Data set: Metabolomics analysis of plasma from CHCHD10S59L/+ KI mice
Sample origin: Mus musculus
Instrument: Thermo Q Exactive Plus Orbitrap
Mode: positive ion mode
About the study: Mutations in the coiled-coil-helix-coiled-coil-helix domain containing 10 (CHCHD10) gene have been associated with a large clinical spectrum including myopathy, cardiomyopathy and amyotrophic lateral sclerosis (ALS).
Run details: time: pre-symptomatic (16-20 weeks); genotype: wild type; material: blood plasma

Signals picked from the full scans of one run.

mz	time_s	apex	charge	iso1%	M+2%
466.411	78	5.2e5	-	-	-
272.259	78	1.7e6	-	-	-
438.213	78	1.1e6	-	-	-
258.207	78	1.0e6	-	-	-
308.243	78	9.6e5	-	-	-
219.175	78	8.8e5	-	-	-
183.175	78	8.4e5	-	-	-
348.151	78	8.2e5	-	-	-
236.201	78	7.5e5	-	-	-
621.485	78	7.5e5	-	-	-
456.224	78	6.5e5	-	-	-
206.082	78	6.0e5	-	-	-
205.123	78	6.0e5	-	-	-
329.187	78	5.9e5	-	-	-
144.982	78	1.3e6	-	-	-
99.081	78	9.2e5	-	-	-
169.086	78	9.0e5	-	-	-
165.091	78	8.9e5	-	-	-
324.254	78	8.6e5	-	-	-
224.092	78	8.1e5	-	-	-
222.186	78	7.2e5	-	-	-
363.181	78	6.7e5	-	-	-
263.202	78	6.6e5	-	-	-
149.060	78	4.3e5	-	-	-
284.223	78	2.0e6	-	-	-
405.192	78	1.4e6	-	-	-
229.181	78	1.4e6	-	-	-
256.191	78	1.3e6	-	-	-
224.201	78	1.3e6	-	-	-
452.395	78	1.2e6	-	-	-
247.206	78	1.2e6	-	-	-
285.124	78	1.1e6	-	-	-
272.223	78	1.1e6	-	-	-
227.212	78	1.1e6	-	-	-
217.155	78	9.9e5	-	-	-
354.265	78	8.9e5	-	-	-
433.380	78	8.8e5	-	-	-
322.239	78	8.3e5	-	-	-
324.135	78	7.8e5	-	-	-
252.233	78	7.2e5	-	-	-
146.981	78	6.6e5	-	-	-
225.113	78	6.1e5	-	-	-
247.133	78	6.1e5	-	-	-
256.119	78	5.3e5	-	-	-
235.133	78	5.0e5	-	-	-
266.212	79	1.9e6	-	-	-
223.170	79	1.8e6	-	-	-
387.181	79	1.4e6	-	-	-
471.380	79	1.3e6	-	-	-
623.501	79	1.3e6	-	-	-
237.124	79	1.1e6	-	-	-
440.229	79	1.0e6	-	-	-
207.175	79	7.1e5	-	-	-
231.211	79	6.9e5	-	-	-
421.187	79	6.5e5	-	-	-
537.427	79	6.4e5	-	-	-
416.229	79	6.3e5	-	-	-
127.076	79	6.0e5	-	-	-
352.249	79	5.6e5	-	-	-
298.202	79	5.2e5	-	-	-
235.170	79	4.9e5	-	-	-
315.135	79	1.8e6	-	-	-
242.176	79	1.3e6	-	-	-
249.222	79	1.1e6	-	-	-
755.563	79	1.1e6	-	-	-
511.412	79	8.5e5	-	-	-
421.380	79	6.6e5	-	-	-
386.255	79	6.4e5	-	-	-
252.196	79	5.7e5	-	-	-
267.196	79	5.5e5	-	-	-
115.076	79	5.3e5	-	-	-
358.223	79	4.6e5	-	-	-
690.554	79	1.7e6	1	37	-
336.252	79	1.2e6	-	-	-
215.165	79	9.3e5	-	-	-
716.569	79	7.9e5	-	-	-
462.269	79	7.5e5	-	-	-
229.144	79	7.2e5	-	-	-
139.988	79	7.2e5	-	-	-
738.535	79	6.4e5	-	-	-
540.235	79	6.2e5	-	-	-
101.060	79	5.1e5	-	-	-
290.176	79	4.9e5	-	-	-
336.173	79	1.9e6	-	-	-
278.095	79	1.5e6	-	-	-
359.328	79	1.5e6	-	-	-
274.217	79	1.3e6	-	-	-
342.229	79	1.3e6	-	-	-
142.159	79	1.0e6	-	-	-
256.092	79	1.0e6	-	-	-
249.186	79	8.1e5	-	-	-
207.139	79	7.8e5	-	-	-
639.496	79	7.3e5	-	-	-
245.175	79	7.2e5	-	-	-
338.170	79	6.6e5	-	-	-
113.097	79	6.0e5	-	-	-
688.538	79	6.0e5	-	-	-
133.065	79	5.6e5	-	-	-
167.071	79	5.5e5	-	-	-
304.192	79	4.8e5	-	-	-
486.295	79	4.7e5	-	-	-
265.144	79	3.9e5	-	-	-
177.128	80	1.8e6	-	-	-
245.150	80	1.6e6	-	-	-
159.117	80	1.6e6	-	-	-
407.174	80	1.2e6	-	-	-
377.163	80	9.5e5	-	-	-
403.177	80	8.2e5	-	-	-
282.207	80	7.6e5	-	-	-
278.213	80	7.4e5	-	-	-
298.166	80	7.3e5	-	-	-
110.097	80	6.8e5	-	-	-
509.396	80	6.8e5	-	-	-
263.128	80	6.7e5	-	-	-
163.076	80	6.6e5	-	-	-
222.069	80	6.5e5	-	-	-
125.060	80	6.1e5	-	-	-
174.076	80	5.3e5	-	-	-
81.034	80	5.3e5	-	-	-
280.155	80	4.7e5	-	-	-
465.407	80	4.4e5	-	-	-
227.165	80	4.1e5	-	-	-
305.187	80	1.4e6	-	-	-
236.084	80	1.1e6	-	-	-
185.118	80	9.6e5	-	-	-
266.175	80	7.8e5	-	-	-
343.231	80	7.4e5	-	-	-
265.065	80	7.3e5	-	-	-
184.986	80	5.7e5	-	-	-
145.076	80	1.1e6	-	-	-
350.232	80	7.2e5	-	-	-
284.069	80	7.1e5	-	-	-
373.169	80	6.7e5	-	-	-
194.154	80	6.2e5	-	-	-
238.181	80	6.2e5	-	-	-
310.202	80	5.3e5	-	-	-
83.050	80	5.0e5	-	-	-
264.160	80	4.9e5	-	-	-
280.192	80	4.4e5	-	-	-
138.128	81	2.0e6	-	-	-
233.075	81	1.5e6	-	-	-
183.150	81	1.5e6	-	-	-
297.091	81	1.5e6	-	-	-
222.150	81	1.3e6	-	-	-
230.176	81	1.2e6	-	-	-
201.106	81	1.2e6	-	-	-
499.376	81	1.2e6	-	-	-
256.155	81	8.7e5	-	-	-
453.407	81	7.8e5	-	-	-
451.391	81	7.7e5	-	-	-
223.133	81	7.4e5	-	-	-
201.149	81	6.6e5	-	-	-
402.232	81	6.4e5	-	-	-
166.159	81	5.7e5	-	-	-
193.086	81	5.6e5	-	-	-
136.076	81	5.1e5	-	-	-
281.187	81	4.1e5	-	-	-
214.144	81	1.8e6	-	-	-
223.053	81	1.4e6	-	-	-
224.165	81	9.1e5	-	-	-
483.381	81	8.5e5	-	-	-
177.047	81	8.5e5	-	-	-
205.042	81	7.2e5	-	-	-
238.144	81	6.2e5	-	-	-
166.123	81	6.2e5	-	-	-
252.160	81	5.5e5	-	-	-
173.097	81	5.3e5	-	-	-
433.380	81	5.2e5	-	-	-
414.142	81	1.4e6	-	-	-
240.160	81	8.5e5	-	-	-
176.107	81	8.2e5	-	-	-
224.129	81	6.4e5	-	-	-
309.182	81	5.5e5	-	-	-
197.118	81	5.5e5	-	-	-
586.379	81	5.5e5	-	-	-
177.091	81	5.4e5	-	-	-
225.050	81	4.9e5	-	-	-
193.123	81	2.0e6	-	-	-
367.195	81	1.7e6	-	-	-
258.171	81	1.6e6	-	-	-
379.179	81	1.5e6	-	-	-
209.118	81	1.4e6	-	-	-
187.133	81	1.2e6	-	-	-
211.133	81	1.0e6	-	-	-
179.107	81	1.0e6	-	-	-
467.386	81	9.6e5	-	-	-
180.139	81	9.6e5	-	-	-
203.128	81	9.5e5	-	-	-
423.359	81	6.5e5	-	-	-
321.218	81	6.1e5	-	-	-
152.071	81	4.4e5	-	-	-
282.171	81	4.4e5	-	-	-
169.134	82	1.2e6	-	-	-
271.202	82	1.1e6	-	-	-
373.242	82	1.1e6	-	-	-
217.192	82	9.0e5	-	-	-
250.142	82	8.2e5	-	-	-
164.144	82	7.7e5	-	-	-
220.131	82	6.1e5	-	-	-
303.196	82	5.5e5	-	-	-
